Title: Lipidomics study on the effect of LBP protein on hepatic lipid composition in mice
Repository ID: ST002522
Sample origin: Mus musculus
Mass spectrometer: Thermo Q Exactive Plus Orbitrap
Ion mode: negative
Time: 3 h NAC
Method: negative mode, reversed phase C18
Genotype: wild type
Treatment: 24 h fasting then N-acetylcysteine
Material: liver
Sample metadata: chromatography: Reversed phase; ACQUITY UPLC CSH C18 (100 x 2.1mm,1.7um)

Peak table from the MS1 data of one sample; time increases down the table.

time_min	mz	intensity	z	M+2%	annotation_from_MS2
3.18	693.549	5.5e6	1	12
3.18	429.174	1.6e6	1	-
3.18	692.553	1.3e6	-	-
3.24	719.565	3.9e6	1	13
3.24	787.552	1.4e6	1	14
3.27	313.238	5.5e6	1	3
3.27	329.249	2.2e6	1	-
3.27	761.537	1.3e6	1	13
3.29	231.931	5.7e6	-	-
3.29	582.378	3.4e6	1	6	LPC 19:0, C27H56NO7P [M+HCOO]-
3.29	477.304	2.0e6	-	-
3.29	342.247	1.5e6	1	-
3.31	464.314	1.6e7	1	4	C23H47NO6P-
3.31	379.158	1.5e7	1	-
3.31	279.233	9.9e6	1	2
3.31	463.289	5.0e6	1	3
3.31	658.391	4.4e6	1	13
3.31	466.166	3.8e6	1	7
3.31	265.148	2.8e6	1	5
3.31	354.301	2.7e6	1	-
3.31	424.156	2.6e6	1	7
3.31	362.875	1.2e6	1	-
3.33	642.396	2.1e6	1	14
3.40	402.301	4.1e6	1	4	C25H41NO3 [M-H]-
3.40	398.132	1.2e6	1	33
3.42	494.325	4.6e6	1	5	LPE 19:0, C24H50NO7P [M-H]-
3.42	299.259	1.4e6	1	-
3.56	429.174	2.4e6	1	5
3.56	329.249	2.3e6	1	3
3.65	405.174	1.9e6	1	4
3.84	465.304	1.9e7	1	3
3.84	533.292	1.3e6	1	5
4.07	431.189	2.1e6	1	5
4.17	400.156	1.7e6	1	-
4.17	374.132	1.2e6	1	33
4.19	231.931	6.0e6	-	-
4.19	610.391	3.6e6	1	13
4.19	442.166	2.0e6	1	5
4.19	467.320	1.5e6	1	6
4.21	355.158	1.3e7	1	2
4.21	255.233	2.2e6	1	-
4.21	594.396	1.9e6	1	-
4.30	636.407	1.5e6	1	14
4.35	479.320	2.8e6	1	19
4.35	662.423	2.2e6	1	15
4.35	426.172	1.4e6	1	7
4.37	468.182	2.2e6	1	7
4.42	381.174	1.1e7	1	3
4.42	281.248	4.8e6	1	2
4.42	791.584	4.2e6	1	14
4.42	265.148	2.7e6	1	-
4.44	723.596	4.4e7	1	11
4.44	722.600	9.8e6	-	-
4.46	457.226	1.7e6	1	6
4.72	407.189	1.3e6	1	4
4.81	736.520	8.3e6	1	14
5.09	369.174	1.2e6	1	3
5.56	865.503	2.1e7	1	17
5.56	443.247	4.3e6	1	10
5.84	841.503	2.4e7	1	16
5.84	767.487	1.7e6	1	12	PG 36:5, C42H73O10P [M-H]-
5.86	383.189	1.2e7	1	3
5.86	231.931	3.2e6	-	-
5.86	666.455	2.8e6	1	13
5.86	265.148	2.2e6	1	6
5.86	634.433	1.6e6	1	-
5.86	470.198	1.2e6	1	8
5.91	867.518	3.8e6	1	17
5.93	913.584	1.8e6	1	-
5.93	560.436	1.4e6	1	7
5.93	602.447	1.2e6	1	-	C33H64NO6S-
5.96	961.606	4.8e6	1	22
5.96	915.599	4.3e6	1	19
5.96	951.577	3.4e6	1	44
5.96	409.205	1.6e6	1	5
5.96	978.596	1.2e6	1	21
6.00	817.503	3.4e7	1	15	C46H75O10P [M-H]-
6.00	885.491	1.2e6	1	22	C47H75NaO12P-
6.07	505.332	1.7e6	1	8
6.09	604.462	2.8e6	1	8
6.16	764.551	2.8e6	1	16
6.28	793.503	8.8e6	1	15
6.30	867.518	5.2e6	1	17
6.35	819.519	1.4e6	1	15	PG 40:7, C46H77O10P [M-H]-
6.37	574.452	1.4e6	1	6
6.44	769.503	1.4e7	1	13	PG 36:4, C42H75O10P [M-H]-
6.53	618.478	2.8e6	1	9	C34H68NO6S-
6.58	843.519	2.2e6	1	16	PG 42:9, C48H77O10P [M-H]-
6.65	869.534	1.5e6	1	16
6.72	881.519	1.2e6	1	16	PI 38:6, C47H79O13P [M-H]-
6.86	819.519	1.4e7	1	15
6.91	845.534	2.7e6	1	18
6.98	922.561	1.6e6	1	18	PC 44:12, C52H80NO8P [M+HCOO]-
7.00	798.530	2.0e6	1	15
7.02	848.545	2.9e6	1	18	PC 38:7, C46H78NO8P [M+HCOO]-
7.09	821.534	3.2e6	-	-
7.11	795.519	7.1e6	1	15
7.14	822.533	3.7e6	1	-
7.14	588.467	2.5e6	1	8
7.18	769.503	1.2e7	1	-
7.18	881.519	5.9e6	1	16
7.21	824.545	7.3e6	1	14	PC 36:5, C44H78NO8P [M+HCOO]-
7.25	834.509	3.1e6	1	17
7.27	848.545	6.9e6	1	16	PC 38:7, C46H78NO8P [M+HCOO]-
7.27	898.561	5.9e6	1	18	PC 42:10, C50H80NO8P [M+HCOO]-
7.30	771.518	1.6e7	1	13
7.32	745.551	1.8e6	1	13	SM 34:2;O2, C39H77N2O6P [M+HCOO]-
7.44	798.530	4.5e6	1	13	PC 34:4, C42H76NO8P [M+HCOO]-
7.44	734.477	1.3e6	1	-	PE 36:6, C41H70NO8P [M-H]-
7.46	793.503	5.7e6	1	22	PG 38:6, C44H75O10P [M-H]-
7.46	806.498	2.4e6	1	-	PS 38:6, C44H74NO10P [M-H]-
7.46	925.507	1.9e6	1	16
7.48	857.519	8.0e7	1	15
7.48	231.931	2.4e6	-	-
7.48	790.504	1.4e6	1	14
7.53	874.561	1.9e7	1	16
7.53	736.493	1.7e6	1	11	PE 36:5, C41H72NO8P [M-H]-
7.58	760.493	1.5e7	1	13
7.58	821.534	5.0e6	1	14	PG 40:6, C46H79O10P [M-H]-
7.58	810.509	4.8e6	1	14	PE 42:10, C47H74NO8P [M-H]-
7.58	819.519	2.1e6	1	-	PG 40:7, C46H77O10P [M-H]-
7.60	883.534	2.5e7	1	17
7.60	824.546	9.7e6	1	14	PC 36:5, C44H78NO8P [M+HCOO]-
7.60	797.535	1.2e6	-	-	PG 38:4, C44H79O10P [M-H]-
7.64	833.519	3.4e7	1	14
7.64	774.530	8.4e6	1	12	PC 32:2, C40H76NO8P [M+HCOO]-
7.64	848.545	6.1e6	1	-	PC 38:7, C46H78NO8P [M+HCOO]-
7.74	836.545	5.2e6	1	15
7.78	800.545	2.0e7	1	13	PC 34:3, C42H78NO8P [M+HCOO]-
7.78	859.534	1.5e7	1	14	PI 36:3, C45H81O13P [M-H]-
7.78	769.503	9.3e6	1	15	PG 36:4, C42H75O10P [M-H]-
7.78	733.551	6.2e6	1	11
7.83	850.561	4.4e7	1	15	PC 38:6, C46H80NO8P [M+HCOO]-
7.83	786.509	2.9e7	1	13	PE 40:8, C45H74NO8P [M-H]-
7.87	824.546	2.4e7	1	-	PC 36:5, C44H78NO8P [M+HCOO]-
7.87	795.519	3.2e6	1	-	PG 38:5, C44H77O10P [M-H]-
7.90	782.498	1.4e6	-	-	PS 36:4, C42H74NO10P [M-H]-
7.90	876.576	1.1e6	1	-	PC 40:7, C48H82NO8P [M+HCOO]-
7.92	736.493	1.3e7	1	12	PE 36:5, C41H72NO8P [M-H]-
7.92	823.550	4.8e6	-	-
7.94	760.493	1.5e7	1	-	C43H71NO8P-
7.96	745.503	2.3e7	1	12	PG 34:2, C40H75O10P [M-H]-
8.03	826.561	6.8e7	1	14
8.03	771.519	6.4e6	1	-
8.03	894.548	1.7e6	1	15
8.05	748.492	7.7e6	1	12	PE 37:6, C42H72NO8P [M-H]-
8.05	812.546	7.3e6	1	14
8.05	248.973	1.8e6	-	-
8.08	871.535	1.8e7	1	15
8.10	712.493	9.4e6	1	10	PE 34:3, C39H72NO8P [M-H]-
8.10	915.600	2.1e6	1	20
8.10	1191.771	1.7e6	1	34
8.10	961.606	1.1e6	1	-
8.14	762.508	2.4e7	1	13
8.14	773.534	8.0e6	1	9	C42H79O10P [M-H]-
8.17	774.508	2.5e6	1	14	PE 39:7, C44H74NO8P [M-H]-
8.17	838.561	2.0e6	1	14	PC 37:5, C45H80NO8P [M+HCOO]-
8.19	736.493	1.1e7	1	-	PE 36:5, C41H72NO8P [M-H]-
8.21	800.545	3.5e7	1	14	PC 34:3, C42H78NO8P [M+HCOO]-
8.21	868.533	1.2e6	-	-	C44H80NNaO12P-
8.23	788.547	1.2e7	1	-	C41H78NO8P [M+HCOO]-
8.23	847.534	1.9e6	1	16
8.23	740.550	1.2e6	1	-
8.26	815.531	1.6e6	1	16
8.31	918.549	2.2e6	1	-	C48H82NNaO12P-
8.32	850.560	4.2e8	1	16	PC 38:6, C46H80NO8P [M+HCOO]-
8.32	1656.123	1.1e7	1	59
8.32	212.640	4.6e6	2	-
8.32	924.561	4.2e6	1	16
8.32	790.539	3.5e6	1	15	C45H77NO8P-
8.32	212.891	2.5e6	-	-
8.32	212.647	2.1e6	2	-
8.32	212.897	1.1e6	-	-
8.34	909.551	4.9e6	1	21	PI 40:6, C49H83O13P [M-H]-
8.37	814.563	1.4e6	1	-	PC 35:3, C43H80NO8P [M+HCOO]-
8.39	747.566	6.6e7	1	11
8.39	1553.127	1.9e6	1	53
8.41	844.551	2.2e6	1	-
8.41	687.544	1.2e6	1	-
8.44	894.551	9.3e7	1	17
8.44	876.577	5.0e7	1	16	PC 40:7, C48H82NO8P [M+HCOO]-
8.44	950.577	5.0e6	1	21
8.44	724.493	3.4e6	1	14	PE 35:4, C40H72NO8P [M-H]-
8.44	770.513	3.1e6	-	-	C45H74NO7P [M-H]-
8.44	773.536	3.0e6	1	-
8.46	738.509	5.8e7	1	12
8.46	762.508	4.6e7	1	15
8.46	788.523	4.8e6	1	-
8.46	744.498	3.5e6	1	25	C43H71NO7P-
8.46	531.350	3.4e6	1	-
8.46	816.578	3.2e6	1	13
8.46	709.482	3.0e6	1	12	C40H70O8P-
8.46	771.517	2.8e6	1	-
8.46	736.494	2.6e6	-	-	PE 36:5, C41H72NO8P [M-H]-
8.46	838.537	1.8e6	1	28	PE 44:10, C49H78NO8P [M-H]-
8.46	383.353	1.7e6	1	-
8.46	799.550	1.6e6	-	-	PG 38:3, C44H81O10P [M-H]-
8.46	801.564	1.4e6	-	-
8.46	786.508	1.3e6	1	-
8.46	485.273	1.3e6	-	-
8.46	812.524	1.3e6	1	-
8.46	906.617	1.1e6	1	-	C47H88NO15-
8.48	920.567	2.6e7	1	18
8.48	750.507	1.3e7	1	13	PE 37:5, C42H74NO8P [M-H]-
8.48	265.148	1.5e6	1	-
8.48	691.540	1.4e6	1	-	C37H77N2O7P [M-H]-
8.48	735.497	1.4e6	-	-
8.48	530.270	1.2e6	1	-
8.50	712.493	1.0e7	1	11	PE 34:3, C39H72NO8P [M-H]-
8.50	759.519	2.3e6	1	16	PG 35:2, C41H77O10P [M-H]-
8.52	790.540	1.2e7	1	13	C45H77NO8P-
8.52	585.330	4.1e6	1	18
8.55	835.534	8.9e6	1	10	PI 34:1, C43H81O13P [M-H]-
8.55	700.493	1.3e6	1	-	PE 33:2, C38H72NO8P [M-H]-
8.57	834.529	7.5e6	-	-	PS 40:6, C46H78NO10P [M-H]-
8.57	821.535	2.4e6	1	-	C46H78O10P-
8.57	818.535	1.4e6	-	-
8.59	776.546	8.7e6	1	13
8.59	231.931	2.5e6	-	-
8.61	885.468	3.1e6	-	-
8.61	1772.106	2.7e6	1	-
8.64	885.550	5.1e8	1	16
8.64	826.561	3.3e8	1	14
8.64	1667.112	6.9e6	1	56
8.64	1608.121	6.3e6	1	58
8.64	221.388	6.0e6	2	-
8.64	206.640	3.9e6	2	-
8.64	1649.065	3.7e6	1	50
8.64	221.638	3.2e6	-	-
8.64	221.394	2.4e6	2	-
8.64	206.891	1.8e6	-	-
8.64	766.539	1.7e6	1	-
8.64	221.645	1.3e6	-	-
8.66	206.646	1.7e6	-	-
8.68	762.508	5.4e8	1	13
8.68	1544.070	1.2e7	1	49
8.68	1526.022	1.2e7	1	44
8.68	911.567	1.8e6	1	-	PI 40:5, C49H85O13P [M-H]-
8.70	830.497	1.5e6	1	-
8.72	1570.085	3.0e6	1	57
8.75	852.576	7.7e7	1	16	PC 38:5, C46H82NO8P [M+HCOO]-
8.75	870.549	3.2e6	1	-
8.75	1552.038	2.3e6	1	60
8.77	788.524	2.1e8	1	14
8.77	747.519	3.8e7	1	11	PG 34:1, C40H77O10P [M-H]-
8.79	861.550	3.4e7	1	15	PI 36:2, C45H83O13P [M-H]-
8.79	580.495	3.6e6	1	-	C35H66NO5-
8.79	1547.089	3.1e6	-	-
8.81	1520.070	2.1e6	1	-
8.81	1585.127	1.3e6	-	-
8.84	802.561	5.3e8	1	13
8.84	1560.122	1.9e7	1	46
8.84	200.640	5.9e6	2	-
8.84	742.540	3.7e6	1	-
8.84	896.566	3.1e6	1	-
8.84	200.891	2.9e6	-	-
8.84	200.646	2.6e6	-	-
8.84	200.897	1.4e6	-	-
8.88	744.564	3.4e6	1	-
8.88	749.581	1.6e6	1	-	SM 34:0;O2, C39H81N2O6P [M+HCOO]-
8.88	794.536	1.4e6	1	-	C44H77NO9P-
8.90	864.577	8.9e6	1	16
8.90	797.535	4.1e6	1	15	PG 38:4, C44H79O10P [M-H]-
8.90	878.593	2.7e6	1	-	PC 40:6, C48H84NO8P [M+HCOO]-
8.90	814.538	1.7e6	1	-
8.92	810.529	1.2e7	1	-
8.92	846.551	4.0e6	1	12
8.92	1586.136	2.1e6	1	49
8.92	688.492	1.9e6	1	-
8.92	1173.761	1.5e6	1	-
8.94	828.577	8.9e7	1	14
8.97	1496.070	3.0e6	1	48
8.97	1522.085	2.6e6	1	37
8.99	738.508	3.3e8	1	12
8.99	1478.023	5.6e6	1	41	C82H147N2O16P2-
8.99	1175.777	4.8e6	1	32
8.99	806.497	2.0e6	1	11
8.99	1221.783	1.9e6	1	-	C74H109O14-
9.01	872.567	1.6e6	1	-
9.01	836.581	1.1e6	1	-
9.03	1504.038	1.7e6	1	42
9.05	840.577	5.2e6	1	17
9.05	776.520	2.5e6	1	-	C44H76NO8P [M-H]-
9.05	761.583	2.2e6	1	-
9.05	911.567	2.1e6	1	-	PI 40:5, C49H85O13P [M-H]-
9.08	764.524	2.3e8	1	14
9.08	887.566	1.7e7	1	16	PI 38:3, C47H85O13P [M-H]-
9.08	773.534	1.6e7	1	14	PG 36:2, C42H79O10P [M-H]-
9.08	1530.054	3.0e6	1	57
9.08	832.511	1.9e6	1	-
9.08	606.511	1.7e6	1	-	C37H68NO5-
9.10	852.576	2.4e7	1	-	PC 38:5, C46H82NO8P [M+HCOO]-
9.10	790.537	4.7e6	1	13
9.12	797.604	2.8e6	1	-
9.12	786.530	2.6e6	1	-	PS 36:2, C42H78NO10P [M-H]-
9.14	810.567	2.9e6	1	-
9.16	782.496	2.4e6	1	13
9.16	249.978	1.6e6	-	-
9.16	231.931	1.5e6	-	-
9.16	1498.084	1.5e6	1	50
9.16	1480.037	1.1e6	1	-
9.19	714.508	3.1e8	1	11
9.19	746.514	2.9e7	1	13
9.19	899.566	8.2e6	1	14	PI 39:4, C48H85O13P [M-H]-
9.19	1430.023	5.6e6	1	37	C78H147N2O16P2-
9.21	575.539	7.2e6	1	10
9.23	776.524	2.5e7	1	14
9.23	840.576	2.3e7	1	16
9.25	568.495	1.2e7	1	7	C34H66NO5-
9.25	772.529	6.6e6	-	-	C45H76NO7P [M-H]-
9.27	740.524	1.6e8	1	12
9.27	1482.054	2.1e6	1	37	C82H151N2O16P2-
9.27	808.512	1.7e6	1	-
9.27	866.592	1.2e6	1	-	PC 39:5, C47H84NO8P [M+HCOO]-
9.34	812.582	7.7e6	1	14	C44H82NO7P [M+HCOO]-
9.37	752.524	3.1e6	1	17	PE 37:4, C42H76NO8P [M-H]-
9.37	748.528	2.6e6	1	11	C43H76NO7P [M-H]-
9.37	812.539	1.6e6	1	12
9.39	838.597	7.2e6	1	-
9.39	913.582	3.8e6	1	16	PI 40:4, C49H87O13P [M-H]-
9.41	764.524	4.4e7	1	-	PE 38:5, C43H76NO8P [M-H]-
9.41	816.577	2.4e7	1	14	PC 35:2, C43H82NO8P [M+HCOO]-
9.41	887.566	1.1e7	1	16	PI 38:3, C47H85O13P [M-H]-
9.45	952.593	2.3e6	1	19
9.48	878.592	1.7e8	1	17	C48H84NO8P [M+HCOO]-
9.48	1712.185	2.6e6	1	62
9.48	219.648	2.0e6	2	-
9.48	946.580	1.9e6	1	21	C50H86NNaO12P-
9.50	904.609	1.7e6	1	15
9.50	1556.106	1.6e6	1	42
9.52	722.513	8.0e7	1	11	C41H73NO7P-
9.54	922.582	1.3e7	1	18
9.54	788.581	2.5e6	1	9
9.57	752.524	3.8e7	1	13
9.57	748.529	3.3e7	1	13	C43H76NO7P [M-H]-
9.57	766.539	9.2e6	1	13
9.57	614.537	1.5e6	1	-	C36H72NO6-
9.59	439.379	1.8e6	1	-	C27H51O4-
9.61	846.548	2.0e6	1	-
9.63	778.561	1.3e8	1	13
9.63	775.598	2.4e7	1	12	SM 36:1;O2, C41H83N2O6P [M+HCOO]-
9.63	1512.120	1.8e6	1	46
9.63	718.540	1.1e6	1	-	C39H77NO8P-
9.66	863.566	2.3e6	1	13	PI 36:1, C45H85O13P [M-H]-
9.66	774.545	1.9e6	-	-	C45H78NO7P [M-H]-
9.68	1538.136	1.2e6	1	48
9.68	818.571	1.1e6	1	-
9.70	842.594	1.2e6	1	21	PC 37:3, C45H84NO8P [M+HCOO]-
9.72	804.576	2.5e8	1	13
9.72	1564.153	5.4e6	1	49
9.72	201.144	2.8e6	2	-
9.72	872.564	2.4e6	1	15
9.72	744.555	2.0e6	1	-
9.72	201.395	1.4e6	-	-
9.72	201.150	1.2e6	-	-
9.75	728.524	1.2e7	1	12
9.75	698.513	4.9e6	1	9	C39H74NO7P [M-H]-
9.75	760.529	1.4e6	1	-	C44H76NO7P [M-H]-
9.77	1614.169	4.0e6	1	54
9.79	854.592	3.5e8	1	15	PC 38:4, C46H84NO8P [M+HCOO]-
9.79	1664.185	6.3e6	1	55
9.79	213.648	3.9e6	2	-
9.79	928.593	3.0e6	1	-
9.79	213.899	2.1e6	-	-
9.79	213.655	1.7e6	2	-
9.79	794.572	1.7e6	1	-	C45H81NO8P-
9.79	922.580	1.5e6	1	-
9.79	1550.116	1.3e6	1	51
9.79	855.692	1.1e6	-	-
9.81	790.540	3.5e8	1	14	C45H78NO8P [M-H]-
9.81	1600.132	1.0e7	1	53
9.81	1582.085	4.6e6	1	47
9.84	880.607	6.9e6	1	15
9.84	816.555	3.4e6	1	15	PE 42:7, C47H80NO8P [M-H]-
9.86	536.505	2.9e6	1	-
9.86	1328.051	2.8e6	1	45
9.86	858.527	1.5e6	1	-
9.88	582.511	1.4e8	1	8	C35H68NO5-
9.88	898.582	9.3e6	1	17
9.88	775.550	3.8e6	1	11	PG 36:1, C42H81O10P [M-H]-
9.88	650.498	2.1e6	1	-
9.91	572.482	4.8e6	1	33
9.91	599.501	2.2e6	1	-
9.93	736.530	1.4e6	1	-
9.95	748.529	5.5e6	1	-	C43H76NO7P [M-H]-
9.97	690.509	1.9e6	1	-	PE 32:0, C37H74NO8P [M-H]-
9.99	830.592	3.7e8	1	14	PC 36:2, C44H84NO8P [M+HCOO]-
9.99	1616.184	1.0e7	1	50
9.99	207.648	4.1e6	2	-
9.99	770.570	2.4e6	1	-
9.99	207.899	2.0e6	-	-
9.99	207.654	1.8e6	-	-
10.04	608.526	2.9e6	1	-	C37H70NO5-
10.04	892.607	2.0e6	1	-	PC 41:6, C49H86NO8P [M+HCOO]-
10.04	724.529	1.2e6	1	13
10.06	874.582	2.9e6	1	14	C46H85NO12P-
10.06	1502.116	1.4e6	1	37
10.08	716.524	7.2e7	1	11
10.11	736.530	2.6e6	1	-
10.11	1552.131	2.3e6	1	45
